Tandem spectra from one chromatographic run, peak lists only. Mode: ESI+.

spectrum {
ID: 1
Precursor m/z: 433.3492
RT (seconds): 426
100.1109;999
101.1141;62
114.0903;25
128.1063;432
129.1085;33
141.1129;32
142.0859;26
156.1015;602
157.1051;55
199.1804;197
213.1958;30
224.1645;61
227.1755;169
228.1786;21
241.1912;64
255.2061;37
258.2287;74
283.2019;117
284.2050;20
320.2675;113
320.7693;36
354.2750;479
355.2781;84
368.2910;48
382.3058;82
385.3280;111
386.3312;27
433.3519;158
}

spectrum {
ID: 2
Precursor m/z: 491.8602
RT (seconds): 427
100.1112;999
102.0666;526
114.0907;184
118.0678;439
120.0800;298
124.0798;478
128.1064;199
133.0856;734
142.0861;440
146.0932;214
155.0982;259
156.1012;358
174.0573;86
177.1124;348
185.1644;228
199.1813;78
213.1602;333
217.1366;163
221.1382;93
227.1750;84
231.1538;110
245.1324;98
259.1475;137
269.1859;83
279.1709;420
340.2594;351
354.2751;196
358.2157;190
360.2271;80
368.2914;87
370.2618;117
372.2314;392
373.2350;87
386.2476;173
433.8106;82
491.8654;232
}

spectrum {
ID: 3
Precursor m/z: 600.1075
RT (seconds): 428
124.0797;33
133.0851;52
155.0987;24
177.1124;40
213.1597;33
221.1385;23
326.2437;999
327.2471;186
328.2492;24
439.3278;275
440.3309;73
}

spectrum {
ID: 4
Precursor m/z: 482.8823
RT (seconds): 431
100.1109;999
101.1143;57
112.0863;71
114.0905;93
128.1062;220
142.0857;175
156.1015;456
157.1047;39
185.1649;57
199.1804;113
210.1485;51
213.1595;94
224.1647;84
227.1753;167
234.1837;38
239.1868;76
241.1911;99
255.2063;35
269.1861;73
283.2016;110
297.7327;83
326.2438;74
340.2593;434
341.2625;86
354.2751;487
355.2784;83
361.2834;123
361.7848;49
368.2910;133
369.8024;49
382.3058;51
424.8330;112
425.3344;56
467.3586;56
481.3754;48
482.8861;98
}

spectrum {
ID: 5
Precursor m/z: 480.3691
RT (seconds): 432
100.1111;999
101.1145;64
112.0861;69
114.0906;106
128.1063;218
142.0858;190
156.1016;462
157.1052;48
185.1650;56
199.1805;123
210.1488;53
213.1596;91
224.1644;76
227.1754;162
234.1832;39
239.1868;88
241.1911;92
269.1859;80
283.2015;93
297.7334;82
298.2351;31
304.7409;30
326.2442;103
340.2597;411
341.2630;73
354.2752;460
355.2782;88
361.2831;134
361.7855;54
368.2911;154
369.8026;39
376.8092;32
382.3071;44
424.8329;120
425.3353;52
467.3587;55
}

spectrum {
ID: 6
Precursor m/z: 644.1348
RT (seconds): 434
102.0662;371
111.0705;58
113.0581;62
117.0907;58
124.0802;226
131.0689;60
133.0855;778
134.0884;52
146.0269;69
146.0933;286
155.0987;194
159.0910;55
166.0887;79
168.1071;166
177.1120;609
188.1040;64
190.1208;119
199.1249;161
212.1318;56
219.1218;51
221.1383;330
232.1281;93
243.1510;186
265.1668;105
279.8431;58
312.2273;53
326.2443;999
327.2490;201
353.2158;59
368.2923;52
439.3268;811
439.3656;60
440.3308;154
483.3871;52
524.3797;81
574.9515;55
}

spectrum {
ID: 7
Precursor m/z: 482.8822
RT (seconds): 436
100.1109;999
101.1142;60
112.0861;27
114.0906;117
128.1063;190
133.0857;28
142.0857;246
156.1015;365
157.1048;36
185.1650;70
199.1803;135
210.1489;33
213.1600;82
224.1639;47
227.1752;168
239.1865;35
241.1911;78
269.1859;75
283.2017;84
297.7336;35
326.2440;86
340.2594;579
341.2630;115
354.2749;450
355.2784;91
361.2833;46
368.2912;116
369.2938;27
369.8024;59
376.8096;47
382.3056;25
385.3291;30
424.8329;38
467.3591;41
481.3747;39
482.8859;124
}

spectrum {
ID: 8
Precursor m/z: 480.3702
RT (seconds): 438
100.1111;999
101.1143;60
102.0662;35
112.0860;27
114.0906;122
124.0796;41
128.1064;165
133.0859;44
142.0858;254
156.1016;360
157.1051;36
177.1121;25
185.1650;58
199.1804;137
210.1489;38
213.1599;80
224.1648;47
227.1755;205
239.1867;26
241.1911;76
269.1861;80
283.2019;60
297.7332;29
326.2447;82
340.2597;565
341.2617;95
354.2751;508
355.2778;88
361.2834;39
368.2912;125
369.8026;77
370.3036;25
376.8108;33
385.3281;30
424.8329;38
467.3584;32
}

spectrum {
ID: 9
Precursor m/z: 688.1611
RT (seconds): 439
102.0669;261
111.0722;61
117.0903;112
124.0803;431
131.0694;81
133.0856;735
144.0765;113
146.0939;298
155.0988;198
159.0922;258
166.0907;179
168.1059;114
177.1123;547
188.1033;140
190.1209;152
199.1274;152
210.1180;73
212.1329;81
221.1381;218
232.1276;118
243.1528;133
254.1435;75
265.1645;118
287.1736;65
302.1503;95
309.1918;105
326.2448;999
327.2443;137
372.1391;163
373.1644;73
390.1475;150
439.3276;370
440.3315;149
552.4130;198
576.2261;246
577.2346;67
}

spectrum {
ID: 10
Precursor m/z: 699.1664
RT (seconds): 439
100.1104;52
102.0665;297
117.0918;123
124.0798;303
131.0701;89
133.0853;999
134.0887;61
144.0763;81
146.0274;67
146.0927;212
155.0979;328
166.0901;150
168.1056;114
177.1120;700
178.1163;57
188.1033;95
199.1252;206
210.1156;57
221.1391;333
232.1304;119
243.1514;177
254.1430;70
265.1651;207
276.1563;56
326.2441;649
327.2471;105
329.1842;53
340.2601;323
341.2619;61
353.2161;55
368.2908;76
422.6854;52
439.3280;224
453.3439;314
541.8179;117
566.4288;115
}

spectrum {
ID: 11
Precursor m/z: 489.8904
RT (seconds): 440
100.1110;999
101.1144;64
112.0861;71
114.0907;22
128.1064;214
133.0854;22
142.0858;31
156.1015;442
157.1049;35
199.1805;100
213.1595;24
213.1956;25
224.1648;87
227.1754;135
239.1866;77
241.1913;95
255.2071;44
283.2019;112
304.7416;89
305.2440;28
340.2596;66
354.2751;623
355.2784;105
368.2911;217
368.7929;47
369.2941;38
371.3130;21
376.8098;43
377.3118;23
382.3067;96
383.3094;22
431.8413;100
432.3429;51
481.3750;57
489.8940;82
}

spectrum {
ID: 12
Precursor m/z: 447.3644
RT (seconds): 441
100.1110;680
101.1144;41
128.1063;793
129.1089;61
156.1015;999
157.1049;92
224.1642;46
255.2068;43
283.2018;113
284.2049;25
320.2683;24
382.3067;59
383.8179;104
384.3181;54
385.3285;40
447.3675;61
}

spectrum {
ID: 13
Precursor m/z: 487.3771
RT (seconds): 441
100.1110;999
101.1143;62
112.0861;60
114.0908;25
128.1065;213
142.0859;45
156.1015;447
157.1049;39
185.1648;32
199.1806;89
213.1599;43
213.1960;32
224.1645;92
227.1755;114
239.1865;75
241.1913;95
255.2068;40
269.1862;24
283.2018;114
304.7410;86
305.2432;33
340.2594;176
341.2625;34
354.2750;484
355.2782;97
368.2909;233
368.7924;53
369.2938;37
376.8103;28
382.3065;85
431.8407;100
432.3424;54
481.3748;49
}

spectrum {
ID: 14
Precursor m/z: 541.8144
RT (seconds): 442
100.1113;55
102.0667;126
104.0519;57
124.0799;143
133.0854;222
142.0857;48
143.0811;57
144.0764;121
146.0932;110
166.0901;97
171.1488;56
177.1121;110
185.1650;214
187.1074;129
187.1443;59
188.1032;49
199.1438;101
210.1173;52
213.1598;163
221.1393;46
232.1284;46
298.2129;209
312.2285;999
329.1823;146
384.8021;98
385.3042;50
387.8275;57
425.3117;386
460.2222;91
485.2752;101
485.7752;53
527.8199;146
528.3226;71
532.8129;90
533.3139;56
541.8180;878
}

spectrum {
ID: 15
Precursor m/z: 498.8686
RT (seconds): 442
100.1109;999
101.1141;65
102.0666;421
114.0900;141
118.0679;473
124.0803;404
128.1059;218
129.1016;109
133.0852;753
142.0859;233
146.0929;237
155.0988;251
156.1021;364
177.1126;312
199.1247;81
199.1808;73
210.1491;62
217.1361;102
221.1392;124
224.1640;62
227.1757;72
231.1523;268
245.1325;111
259.1472;221
269.1859;87
283.2005;92
340.2595;154
354.2741;242
358.2152;59
368.2915;140
369.8036;73
372.2309;482
373.2350;60
386.2474;335
387.2487;69
498.8729;354
}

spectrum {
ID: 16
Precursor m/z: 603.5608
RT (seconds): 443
102.0662;429
111.0717;48
117.0895;76
124.0798;511
131.0697;63
133.0852;999
134.0889;50
144.0760;134
146.0934;349
155.0985;266
166.0903;173
168.1066;176
175.0959;45
177.1123;687
178.1156;58
188.1035;116
190.1198;81
191.7685;28
199.1256;193
210.1164;107
212.1332;39
219.1204;29
221.1384;320
232.1295;54
235.7933;33
243.1510;144
254.1436;57
265.1647;147
276.1545;33
279.8204;29
287.1746;33
309.1917;39
340.2617;40
353.2146;33
448.8319;30
601.9383;28
}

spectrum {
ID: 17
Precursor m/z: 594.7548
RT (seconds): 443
102.0665;60
124.0797;87
133.0853;157
146.0933;54
155.0990;51
168.1069;22
177.1123;103
199.1253;39
217.1371;30
221.1387;44
245.1321;91
265.1654;20
358.2162;999
359.2190;217
360.2156;55
471.3004;329
472.3029;92
473.3007;33
592.3887;29
}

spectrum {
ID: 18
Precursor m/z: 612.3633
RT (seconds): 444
100.1107;110
102.0663;413
124.0798;480
133.0853;887
144.0765;124
146.0932;336
155.0985;320
159.0918;783
160.0952;109
166.0900;142
168.1066;193
177.1122;569
188.1022;101
199.1255;225
204.1126;99
221.1382;284
241.1181;416
243.1512;123
265.1646;147
284.1387;116
285.1239;437
302.1500;999
303.1540;196
312.1345;850
313.1375;169
340.2596;952
341.2629;210
345.1710;130
373.1656;274
388.1655;230
427.1966;164
453.3442;260
470.2193;124
498.2135;487
499.2175;154
585.2805;192
}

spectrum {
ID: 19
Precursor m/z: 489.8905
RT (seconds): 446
100.1110;999
101.1141;60
114.0905;60
128.1063;201
142.0857;106
156.1016;410
157.1050;35
185.1654;25
199.1804;132
210.1487;24
213.1596;35
213.1957;33
224.1643;57
227.1752;173
228.1789;21
239.1866;28
241.1909;85
255.2073;24
269.1860;39
283.2018;90
304.7412;28
340.2595;371
341.2624;69
354.2750;638
355.2783;119
368.2910;193
369.2939;35
376.8102;73
377.3115;28
382.3064;48
385.3283;33
431.8400;39
432.3417;23
467.3589;30
481.3746;36
489.8935;170
}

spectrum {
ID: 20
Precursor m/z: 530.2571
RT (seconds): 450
100.1107;999
102.0667;570
111.0703;75
114.0545;58
114.0908;130
124.0798;466
128.1067;241
129.1021;147
133.0857;579
142.0865;231
143.0815;60
143.1169;182
144.0775;130
146.0932;171
155.0716;89
155.0978;94
156.1021;224
161.0905;82
166.0912;95
168.1038;72
171.1146;92
177.1120;240
185.1642;116
199.1802;150
210.1486;179
213.1582;136
221.1376;58
227.1744;175
232.1292;88
241.1905;82
340.2604;284
341.2625;59
354.2765;200
363.1676;59
368.2914;66
467.3604;59
}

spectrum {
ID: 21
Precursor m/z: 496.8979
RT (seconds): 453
100.1109;999
101.1142;61
112.0862;22
128.1064;195
156.1014;399
157.1049;36
199.1803;110
213.1960;42
224.1644;72
227.1752;133
239.1869;26
241.1913;67
255.2065;26
283.2017;102
311.7492;34
354.2749;628
355.2787;120
368.2908;158
369.2940;35
375.2991;42
375.8016;21
382.3066;69
383.8180;60
384.3191;27
385.3286;28
438.8483;32
481.3747;30
495.3900;22
496.9013;125
}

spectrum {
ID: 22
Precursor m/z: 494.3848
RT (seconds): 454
100.1109;999
101.1141;61
128.1063;189
142.0856;22
156.1015;398
157.1057;32
199.1803;101
213.1960;49
224.1644;63
227.1752;136
239.1862;25
241.1909;80
255.2066;28
283.2015;106
311.7491;29
354.2749;638
355.2782;118
368.2905;181
369.2940;42
375.2994;36
376.8096;24
382.3065;65
383.8171;62
384.3193;25
385.3282;32
438.8480;31
481.3748;30
}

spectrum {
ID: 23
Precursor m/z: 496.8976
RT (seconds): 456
100.1109;999
101.1140;69
114.0904;25
128.1062;182
142.0856;34
156.1013;350
157.1047;32
199.1803;88
213.1959;65
224.1642;53
227.1752;119
241.1908;99
255.2062;22
283.2015;95
354.2747;650
355.2777;126
368.2903;245
369.2930;53
376.8094;39
382.3060;54
383.8175;60
384.3191;28
385.3275;28
481.3746;37
495.3891;22
496.9011;179
}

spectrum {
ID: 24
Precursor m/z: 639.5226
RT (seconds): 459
100.1109;59
102.0664;732
103.0709;27
111.0715;36
113.0592;38
114.0902;33
117.0913;52
122.0626;34
124.0797;578
128.1068;39
131.0694;95
133.0851;999
134.0882;70
142.0865;61
144.0760;204
146.0934;395
155.0990;189
156.1017;48
159.0928;41
166.0896;100
168.1077;140
175.0963;38
177.1118;442
178.1165;35
188.1022;73
190.1199;56
196.1329;33
199.1257;72
210.1174;40
210.1476;28
221.1379;72
254.1427;30
298.2113;130
411.2965;93
524.3842;30
639.5219;34
}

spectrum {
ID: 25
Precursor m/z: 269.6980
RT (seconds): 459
95.0850;315
102.9456;95
103.0530;201
105.0692;454
110.0590;454
111.0634;359
111.0911;238
116.9748;187
119.0853;187
121.0992;110
122.0592;128
123.0601;143
126.9652;132
128.9519;102
129.1036;132
132.9969;106
138.9652;95
139.0861;999
140.0880;845
143.1247;168
147.1124;121
151.0869;128
152.0834;143
154.9924;106
156.0524;117
181.1401;168
193.1318;318
194.1406;110
195.0931;121
199.0867;106
202.0805;110
204.0892;154
213.2410;117
223.0844;187
241.0966;165
266.2498;102
}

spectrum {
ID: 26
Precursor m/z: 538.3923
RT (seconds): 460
100.1109;999
101.1138;88
102.0665;490
111.0713;46
114.0908;65
117.0894;58
120.0785;41
124.0801;451
128.1061;270
131.0697;40
133.0853;615
142.0850;64
144.0765;79
146.0933;186
155.0976;128
156.1023;216
157.1044;38
166.0893;38
177.1116;140
185.1630;44
199.1796;115
210.1478;58
213.1595;35
213.1957;64
224.1644;106
225.1684;44
227.1749;118
241.1921;71
255.2068;35
340.2595;181
341.2583;60
354.2747;287
355.2733;43
368.2912;104
376.6910;39
481.3808;41
}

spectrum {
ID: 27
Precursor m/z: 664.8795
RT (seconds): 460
102.0664;574
117.0908;99
124.0799;531
131.0694;53
133.0853;999
134.0888;53
144.0764;205
146.0932;329
155.0992;235
166.0896;196
168.1072;161
173.1287;110
177.1122;550
188.1035;73
190.1196;102
195.1490;478
199.1253;137
201.1228;322
210.1165;88
212.1331;71
221.1388;256
223.1446;413
245.1861;829
246.1889;109
265.1640;101
312.2288;162
313.2316;121
314.2071;290
326.2430;144
327.2478;182
425.3107;68
426.3152;148
445.3020;715
446.3049;176
539.4013;93
614.4869;54
}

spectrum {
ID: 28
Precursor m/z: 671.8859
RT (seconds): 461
102.0661;461
124.0797;575
133.0853;989
144.0757;200
146.0938;346
155.0985;251
166.0908;190
168.1064;109
177.1122;511
187.1075;297
188.1034;136
195.1497;257
199.1256;157
201.1229;139
221.1387;234
223.1441;210
225.1238;375
243.1355;254
245.1861;340
314.2070;383
315.2100;105
326.2437;297
328.2234;161
329.1826;373
340.2599;435
342.2025;999
343.2062;147
439.3280;145
445.3016;234
446.3058;142
453.3438;483
454.3470;130
455.2863;605
456.2889;147
460.2228;220
568.3704;166
}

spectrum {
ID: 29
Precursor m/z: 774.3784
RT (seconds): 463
98.0588;117
130.0646;372
133.0853;234
150.0579;142
159.0916;999
173.1288;124
187.0872;162
201.1230;293
213.1599;117
217.1372;116
253.0976;134
263.1423;946
266.1139;125
270.1234;356
275.1062;242
278.1136;114
284.1389;220
288.1335;166
296.1242;121
312.1344;816
313.1385;144
314.2073;170
369.1917;299
387.2026;151
388.1909;313
395.1715;528
413.1822;578
414.1846;130
463.2585;283
494.2407;303
495.2420;115
512.2502;419
513.2532;145
649.3371;151
756.3712;156
774.3820;242
}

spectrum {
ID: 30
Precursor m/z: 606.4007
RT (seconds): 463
100.1110;259
102.0664;144
114.0904;644
115.0935;43
118.0676;277
124.0798;115
133.0854;173
142.0856;999
143.0890;89
144.0770;24
146.0932;56
155.0984;37
159.0918;115
168.1068;22
177.1117;69
196.1326;91
210.1489;46
217.1368;105
227.1762;25
231.1527;157
245.0921;33
245.1321;68
255.1701;188
256.1732;23
259.1475;217
260.1507;30
358.2164;52
372.2314;828
373.2348;157
374.2335;43
485.3157;266
486.3192;61
487.3177;23
}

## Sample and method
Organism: Photorhabdus or Xenorhabdus
Mass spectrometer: impact
Preparation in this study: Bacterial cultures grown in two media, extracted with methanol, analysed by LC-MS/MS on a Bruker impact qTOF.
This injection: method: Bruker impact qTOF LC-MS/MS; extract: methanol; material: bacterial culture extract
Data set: PhotoXeno Thai screen
